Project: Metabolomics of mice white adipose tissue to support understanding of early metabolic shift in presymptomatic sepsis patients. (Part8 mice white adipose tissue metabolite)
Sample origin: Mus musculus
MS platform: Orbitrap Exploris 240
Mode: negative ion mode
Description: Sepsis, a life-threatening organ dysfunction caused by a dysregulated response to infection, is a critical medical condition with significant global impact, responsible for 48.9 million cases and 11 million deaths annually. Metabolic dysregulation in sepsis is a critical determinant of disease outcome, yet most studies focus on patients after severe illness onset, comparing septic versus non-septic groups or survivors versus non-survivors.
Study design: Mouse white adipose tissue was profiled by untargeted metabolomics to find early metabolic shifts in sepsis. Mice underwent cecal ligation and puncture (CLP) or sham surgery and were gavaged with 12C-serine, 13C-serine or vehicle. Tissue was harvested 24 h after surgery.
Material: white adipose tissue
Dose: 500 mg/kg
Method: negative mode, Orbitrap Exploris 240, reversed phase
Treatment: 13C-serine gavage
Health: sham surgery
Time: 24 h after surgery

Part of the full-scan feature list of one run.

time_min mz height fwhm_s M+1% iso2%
3.68 484.790 4.0e4 79 - -
3.68 466.792 4.0e4 93 - -
3.68 554.720 3.6e4 15 - -
3.72 205.936 4.7e4 115 - -
3.72 216.871 3.2e4 6 - -
3.72 342.825 3.1e4 82 - -
3.75 145.941 5.9e4 60 - -
3.75 556.720 2.8e4 36 - -
3.78 611.718 4.2e4 79 - -
3.78 657.716 3.3e4 58 - -
3.79 133.907 8.0e4 4 - -
3.80 169.907 7.0e4 114 - -
3.80 165.005 6.2e4 5 - -
3.81 155.910 5.4e4 113 - -
3.86 133.907 9.2e4 6 - -
3.88 102.934 8.5e4 25 - -
3.88 252.916 8.5e4 113 - -
3.88 224.921 2.8e4 90 - -
3.91 500.785 4.9e4 83 - -
3.91 117.929 3.0e4 94 - -
3.93 141.912 5.9e4 144 - -
3.94 498.785 5.9e4 112 - -
3.98 275.919 8.3e4 110 - -
3.98 305.870 2.8e4 42 - -
4.00 288.021 2.8e4 6 - -
4.00 88.933 2.8e4 23 - -
4.01 343.031 8.2e4 7 - -
4.01 300.992 4.5e4 7 - -
4.01 484.189 4.2e4 4 - -
4.01 143.952 3.5e4 11 - -
4.01 185.947 3.4e4 9 - -
4.03 378.229 1.3e5 3 18 -
4.03 277.041 1.2e5 6 - -
4.03 265.015 1.2e5 7 - -
4.03 475.377 8.9e4 3 - -
4.03 267.012 7.6e4 6 - -
4.03 302.063 7.6e4 6 - -
4.03 432.011 7.5e4 6 - -
4.03 187.861 7.1e4 12 - -
4.03 298.050 7.1e4 6 - -
4.03 188.941 6.8e4 12 - -
4.03 326.206 5.1e4 3 - -
4.03 397.215 4.9e4 3 - -
4.03 397.277 4.9e4 3 - -
4.03 302.989 4.8e4 7 - -
4.03 398.006 4.6e4 5 - -
4.03 589.369 4.4e4 3 - -
4.03 233.051 4.4e4 5 - -
4.03 327.084 4.4e4 5 - -
4.03 157.931 4.3e4 7 - -
4.03 256.119 3.5e4 6 - -
4.03 140.150 3.4e4 6 - -
4.03 383.232 3.3e4 3 - -
4.03 443.220 3.2e4 3 - -
4.03 393.202 3.1e4 3 - -
4.03 527.162 3.0e4 5 - -
4.03 638.310 2.9e4 3 - -
4.03 335.055 2.9e4 4 - -
4.03 604.949 2.6e4 6 - -
4.04 520.376 1.1e5 3 - -
4.04 424.235 9.5e4 3 - -
4.04 403.008 8.9e4 6 - -
4.04 274.859 7.7e4 136 19 -
4.04 266.023 7.3e4 4 - -
4.04 240.076 7.1e4 4 - -
4.04 335.228 6.8e4 4 - -
4.04 702.096 6.5e4 4 36 -
4.04 103.920 5.8e4 129 - -
4.04 87.925 5.7e4 17 - -
4.04 416.202 5.4e4 3 - -
4.04 369.189 5.0e4 3 - -
4.04 344.039 4.8e4 4 - -
4.04 230.047 4.5e4 4 - -
4.04 548.939 4.5e4 5 - -
4.04 268.020 4.4e4 4 - -
4.04 434.011 3.8e4 6 - -
4.04 299.058 3.7e4 3 - -
4.04 577.941 3.7e4 5 - -
4.04 303.071 3.6e4 3 - -
4.04 443.004 3.5e4 6 - -
4.04 474.370 3.4e4 3 - -
4.04 543.157 3.0e4 7 - -
4.04 560.939 3.0e4 7 - -
4.04 377.223 3.0e4 3 - -
4.04 442.016 2.9e4 4 - -
4.04 239.087 2.7e4 4 - -
4.04 589.942 2.7e4 6 - -
4.05 349.868 1.0e5 7 19 -
4.05 378.212 9.9e4 3 - -
4.05 493.211 8.6e4 5 - -
4.05 164.836 7.5e4 10 - -
4.05 424.217 6.2e4 3 - -
4.05 330.072 5.6e4 4 - -
4.05 339.838 5.2e4 10 - -
4.05 92.920 4.2e4 12 - -
4.05 447.205 4.0e4 4 - -
4.05 201.071 3.9e4 12 - -
4.05 242.091 3.5e4 3 - -
4.05 89.941 3.4e4 6 - -
4.05 289.029 3.3e4 3 - -
4.05 273.049 2.8e4 5 - -
4.06 274.038 6.2e4 6 - -
4.06 213.918 5.0e4 8 - -
4.06 189.858 4.9e4 11 - -
4.06 283.060 3.5e4 5 - -
4.06 106.944 3.2e4 20 - -
4.07 352.054 4.9e4 5 - -
4.07 320.864 3.0e4 54 - -
4.07 398.059 2.9e4 6 - -
4.08 203.889 3.7e4 16 - -
4.10 343.995 9.7e4 21 - -
4.11 191.867 2.7e4 10 - -
4.12 496.790 5.5e4 29 - -
4.12 117.936 3.7e4 103 - -
4.12 151.897 3.7e4 126 - -
4.13 102.934 7.9e4 81 - -
4.13 210.884 4.1e4 6 - -
4.14 173.926 8.3e4 13 - -
4.14 143.884 7.8e4 12 - -
4.14 220.909 6.3e4 15 - -
4.14 155.910 5.3e4 14 - -
4.14 157.863 4.7e4 12 - -
4.14 145.881 4.6e4 12 - -
4.14 244.884 3.4e4 12 - -
4.14 216.872 3.3e4 9 - -
4.16 189.871 1.0e5 32 - -
4.16 216.870 3.3e4 30 - -
4.16 455.758 3.1e4 33 - -
4.18 656.715 1.3e5 11 32 16
4.18 465.787 1.2e5 34 - -
4.18 315.864 3.3e4 16 - -
4.19 248.904 1.1e5 27 - -
4.19 252.916 1.1e5 12 - -
4.19 91.912 9.7e4 27 - -
4.19 242.887 7.6e4 14 - -
4.19 265.890 7.3e4 14 - -
4.19 169.907 6.9e4 16 - -
4.19 498.785 6.9e4 30 - -
4.19 85.947 6.0e4 10 - -
4.19 463.793 5.0e4 12 35 -
4.19 171.879 4.7e4 12 - -
4.19 342.825 3.4e4 9 - -
4.19 654.720 3.4e4 11 38 -
4.19 119.907 3.3e4 10 - -
4.19 161.926 3.3e4 110 - -
4.19 469.781 3.3e4 9 - -
4.19 161.894 3.2e4 29 - -
4.19 159.860 3.1e4 12 - -
4.19 646.686 3.0e4 9 - -
4.19 224.921 3.0e4 11 - -
4.21 293.885 1.2e5 26 - -
4.21 303.913 1.1e5 15 - -
4.21 213.873 1.1e5 27 - -
4.21 123.878 1.0e5 12 - -
4.21 148.879 9.6e4 28 - -
4.21 352.853 9.2e4 11 - -
4.21 275.919 8.3e4 12 - -
4.21 122.894 5.6e4 34 - -
4.21 500.785 5.3e4 10 - -
4.21 210.879 4.8e4 15 - -
4.21 158.893 3.5e4 12 - -
4.21 461.794 3.5e4 30 37 -
4.21 190.888 3.3e4 23 - -
4.21 164.895 3.0e4 44 - -
4.21 261.851 2.7e4 13 - -
4.23 156.895 3.8e4 33 - -
4.23 212.882 3.6e4 23 - -
4.24 125.899 6.2e4 29 - -
4.24 160.893 5.2e4 42 - -
4.24 159.894 5.0e4 29 - -
4.24 309.856 4.8e4 59 - -
4.25 133.907 1.1e5 13 - -
4.25 455.787 4.2e4 43 - -
4.25 509.798 3.0e4 23 - -
4.27 257.914 8.2e4 90 - -
4.27 263.866 4.2e4 62 - -
4.28 234.928 8.0e4 4 - -
4.29 380.886 3.7e4 3 - -
4.29 255.936 3.4e4 3 - -
4.29 279.954 2.9e4 3 - -
4.29 234.956 2.7e4 3 - -
4.31 117.019 3.3e4 3 - -
4.37 253.965 4.6e4 9 - -
4.37 295.882 4.0e4 11 - -
4.38 137.036 4.3e4 3 - -
4.42 305.860 2.7e4 35 - -
4.44 232.859 2.8e4 59 - -
4.45 283.856 8.1e4 16 - -
4.45 165.844 6.7e4 19 - -
4.45 199.805 4.6e4 12 - -
4.45 285.853 4.6e4 15 - -
4.45 216.871 3.7e4 13 - -
4.48 133.907 9.3e4 12 - -
4.50 191.020 4.0e4 21 - -
4.52 239.931 1.0e5 3 - -
4.52 611.145 8.9e4 3 - -
4.52 193.944 5.3e4 3 - -
4.52 250.911 3.5e4 3 - -
4.52 203.973 3.2e4 3 - -
4.52 613.151 2.7e4 3 - -
